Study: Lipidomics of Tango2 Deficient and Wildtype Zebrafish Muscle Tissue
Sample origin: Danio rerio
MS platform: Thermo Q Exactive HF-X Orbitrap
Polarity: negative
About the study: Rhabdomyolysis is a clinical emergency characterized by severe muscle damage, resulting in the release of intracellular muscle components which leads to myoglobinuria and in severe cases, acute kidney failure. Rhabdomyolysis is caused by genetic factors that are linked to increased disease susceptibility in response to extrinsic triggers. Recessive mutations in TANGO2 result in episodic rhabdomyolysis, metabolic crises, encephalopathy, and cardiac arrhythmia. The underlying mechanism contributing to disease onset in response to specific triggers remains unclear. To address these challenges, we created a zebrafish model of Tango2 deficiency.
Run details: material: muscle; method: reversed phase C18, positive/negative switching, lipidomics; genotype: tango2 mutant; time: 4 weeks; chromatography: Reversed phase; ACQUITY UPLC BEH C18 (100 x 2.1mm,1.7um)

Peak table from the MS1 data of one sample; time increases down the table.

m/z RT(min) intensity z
813.0724 5.71 2.8e5 -
242.1761 5.71 2.6e5 -
493.1114 5.71 2.5e5 -
843.5500 5.71 2.1e5 -
796.0846 5.71 1.8e5 -
863.5050 5.74 7.0e5 -
496.1020 5.74 5.5e5 -
215.8684 5.74 4.4e5 -
856.5377 5.74 2.0e5 -
297.1526 5.74 1.4e5 -
299.2593 5.76 3.9e5 -
1566.9695 5.76 3.0e5 -
434.0261 5.76 2.5e5 -
994.6078 5.78 2.6e5 -
440.9970 5.78 2.4e5 -
339.0071 5.78 1.5e5 -
819.5484 5.81 7.3e5 1
511.0380 5.81 2.4e5 -
539.7879 5.81 2.0e5 -
354.9998 5.81 1.7e5 -
781.5320 5.86 6.8e5 1
715.6140 5.86 3.9e5 -
442.1681 5.86 2.7e5 -
594.3971 5.86 2.2e5 -
477.0895 5.86 2.2e5 -
1134.2424 5.88 4.3e5 -
446.1614 5.88 3.7e5 -
747.6204 5.88 2.8e5 -
361.0098 5.88 2.2e5 -
291.0066 5.88 1.9e5 -
914.5968 5.90 5.4e5 1
1136.2430 5.90 4.7e5 -
636.3405 5.90 3.5e5 -
296.9969 5.90 2.5e5 -
376.1300 5.90 2.1e5 -
423.3855 5.93 1.9e6 1
401.1241 5.93 9.9e5 -
311.1692 5.93 7.1e5 -
397.2270 5.93 7.0e5 -
395.1250 5.93 6.8e5 -
440.1564 5.93 6.4e5 -
478.0838 5.93 5.1e5 -
479.4116 5.93 3.8e5 -
383.1037 5.93 3.1e5 -
521.0223 5.93 2.3e5 -
247.0000 5.93 2.2e5 -
353.1638 5.93 2.1e5 -
745.6120 5.95 2.0e6 1
426.1045 5.95 1.1e6 -
255.2334 5.95 9.0e5 -
399.1233 5.95 8.8e5 -
353.2009 5.95 7.9e5 -
735.5846 5.95 7.6e5 1
476.0866 5.95 7.4e5 -
374.1331 5.95 7.4e5 -
725.6439 5.95 7.1e5 1
339.2003 5.95 6.4e5 -
428.1010 5.95 6.2e5 -
414.0797 5.95 6.1e5 -
398.1244 5.95 6.1e5 -
403.1259 5.95 4.4e5 -
763.6085 5.95 3.1e5 -
297.1532 5.95 2.4e5 -
293.1800 5.97 2.0e6 1
309.1748 5.97 1.2e6 -
452.1199 5.97 1.1e6 -
219.8918 5.97 6.7e5 -
221.8888 5.97 6.1e5 -
400.1248 5.97 5.9e5 -
454.1170 5.97 5.3e5 -
466.1716 5.97 5.3e5 -
381.1063 5.97 4.8e5 -
662.3560 5.97 3.6e5 -
442.1528 5.97 3.4e5 -
906.5533 5.97 3.0e5 -
458.1304 5.97 2.9e5 -
217.8655 5.97 2.8e5 -
433.1139 5.97 2.7e5 -
481.3333 5.97 2.4e5 -
426.1203 5.97 2.4e5 -
339.1638 5.97 2.2e5 -
297.2436 5.97 2.1e5 -
283.0005 5.97 2.1e5 -
430.1141 5.97 2.0e5 -
501.0161 5.97 1.9e5 -
218.9202 6.00 1.1e6 -
473.2838 6.00 1.1e6 1
453.3958 6.00 5.9e5 -
427.1395 6.00 5.0e5 -
407.1218 6.00 4.1e5 -
456.1320 6.00 3.9e5 -
409.1193 6.00 3.5e5 -
459.1333 6.00 3.2e5 -
381.3381 6.00 3.1e5 -
424.1400 6.00 3.0e5 -
341.0034 6.00 2.9e5 -
425.1394 6.00 2.8e5 -
371.1536 6.00 2.6e5 -
426.1405 6.00 2.5e5 -
425.2579 6.00 2.4e5 -
